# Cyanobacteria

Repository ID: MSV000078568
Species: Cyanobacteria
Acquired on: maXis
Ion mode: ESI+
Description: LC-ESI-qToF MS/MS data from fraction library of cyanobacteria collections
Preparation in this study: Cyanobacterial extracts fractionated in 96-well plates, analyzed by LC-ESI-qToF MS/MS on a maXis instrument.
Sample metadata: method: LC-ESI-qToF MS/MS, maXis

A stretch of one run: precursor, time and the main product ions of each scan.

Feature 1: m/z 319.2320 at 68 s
162.972=100.00 240.984=82.52 180.984=24.73 242.983=18.40 241.989=17.93 198.988=11.90
164.967=10.97 146.001=9.74 134.978=9.43 147.954=9.43 163.975=8.65 200.121=8.34
317.198=7.73 134.940=7.57 198.892=7.26 116.972=6.96 203.997=6.96 257.231=6.49
311.832=6.34 165.913=6.18 166.966=6.03 169.097=6.03

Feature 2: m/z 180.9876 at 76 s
101.001=100.00 163.110=15.48 162.972=14.72 141.956=14.56 97.969=12.74 159.966=11.99
180.985=11.38 144.983=10.93 140.004=10.77 144.031=10.02 135.957=9.56 123.986=9.26
162.942=8.65 134.104=8.50 132.998=8.34 165.055=8.34 114.985=8.04 99.944=7.89
164.070=7.89 165.002=7.74 103.000=7.59 151.943=7.59

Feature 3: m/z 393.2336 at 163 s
375.217=100.00 391.208=77.70 352.895=59.26 329.176=55.35 153.086=52.46 195.121=50.51
391.279=46.60 205.092=45.66 313.895=45.66 257.062=44.69 313.042=44.69 317.212=44.69
250.971=43.71 282.181=40.78 282.914=40.78 265.086=39.82 306.164=39.82 314.968=39.82
376.209=38.85 309.156=37.87 179.961=36.91

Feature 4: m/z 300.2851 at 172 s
162.971=100.00 140.140=98.54 264.234=76.51 281.188=69.11 257.245=64.01 258.251=59.58
127.111=58.12 209.139=52.97 233.105=52.97 199.148=51.46 278.150=50.73 180.079=49.27
231.028=48.54 235.170=48.54 263.732=45.60 157.074=44.14 205.096=44.14 283.200=43.39
252.121=42.66 285.114=41.20 147.091=40.44 247.190=40.44

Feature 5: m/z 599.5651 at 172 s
460.408=100.00 141.140=81.52 140.142=66.38 487.418=64.69 393.227=63.84 529.004=57.14
405.233=53.80 427.121=46.20 521.482=45.38 571.787=43.68 374.299=40.33 269.071=39.49
478.173=38.66 321.138=37.81 343.160=37.81 482.352=37.81 486.427=37.81 539.294=37.81
537.508=36.14 441.292=34.44 263.152=33.62 479.393=33.62

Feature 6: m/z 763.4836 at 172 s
393.222=100.00 394.227=39.45 391.207=15.78 395.232=7.56 289.111=7.21 287.175=6.65
376.224=6.65 540.459=6.31 166.091=6.09 382.701=5.98 430.872=5.86 624.910=5.86
393.277=5.52 453.407=5.52 346.246=5.41 373.190=5.07 393.073=4.96 375.215=4.85
448.740=4.85 574.994=4.85 335.097=4.74 409.221=4.74

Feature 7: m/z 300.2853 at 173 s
140.141=100.00 263.728=39.85 162.969=37.97 281.191=33.85 157.101=27.08 244.076=25.94
97.097=25.20 125.095=24.44 218.088=24.44 235.072=24.44 208.174=24.06 257.193=24.06
283.208=24.06 171.118=23.68 227.109=23.68 285.989=22.56 143.094=22.18 175.066=22.18
236.172=22.18 238.951=22.18 163.103=21.80 205.095=21.80

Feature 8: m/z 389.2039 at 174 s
359.178=100.00 375.215=74.46 157.102=68.90 185.975=68.90 317.157=63.33 268.953=62.21
263.142=58.89 204.093=57.76 332.968=55.57 210.992=54.44 331.177=54.44 328.195=53.32
372.694=53.32 387.207=53.32 142.077=52.25 215.097=52.25 230.958=52.25 166.078=51.12
335.224=51.12 173.059=50.00 333.212=50.00 143.092=48.88

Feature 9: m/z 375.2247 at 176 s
373.199=100.00 345.201=54.24 343.190=49.49 287.159=29.49 357.204=26.78 308.996=23.40
355.203=23.06 300.276=22.39 281.931=22.03 305.171=22.03 177.086=21.69 346.705=20.35
358.205=20.00 359.190=19.67 244.068=19.33 354.886=19.33 276.176=18.65 314.909=17.97
232.073=17.63 139.111=17.29 157.017=17.29 275.039=17.29

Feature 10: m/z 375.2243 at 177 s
373.201=100.00 343.191=80.86 357.203=68.41 315.193=44.57 143.077=33.67 276.158=33.67
239.136=32.12 188.112=31.10 274.844=31.10 203.037=30.06 235.078=29.53 235.127=29.53
317.202=29.53 245.051=29.02 117.071=28.51 256.087=27.98 163.075=27.47 337.159=27.47
342.232=27.47 258.938=26.94 202.168=26.43 259.099=26.43

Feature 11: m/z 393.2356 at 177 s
391.207=100.00 359.179=47.98 375.219=47.41 361.202=22.11 359.221=19.82 173.096=18.67
262.103=18.38 307.061=17.81 325.113=17.53 315.244=17.23 173.062=16.94 239.013=16.94
95.088=16.37 357.228=16.37 229.129=16.09 253.136=16.09 189.126=15.79 333.198=15.79
192.091=15.51 315.198=15.51 200.118=14.94 327.151=14.94

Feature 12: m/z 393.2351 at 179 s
391.207=100.00 359.182=30.60 361.192=23.26 360.186=20.15 311.161=19.23 297.184=15.02
377.223=14.83 341.165=14.28 363.206=13.37 207.013=13.18 347.206=13.00 375.213=12.64
376.215=12.64 261.141=11.54 333.201=11.36 191.147=11.17 287.161=11.17 216.109=10.99
233.113=10.80 288.181=10.80 147.081=10.62 189.055=10.62
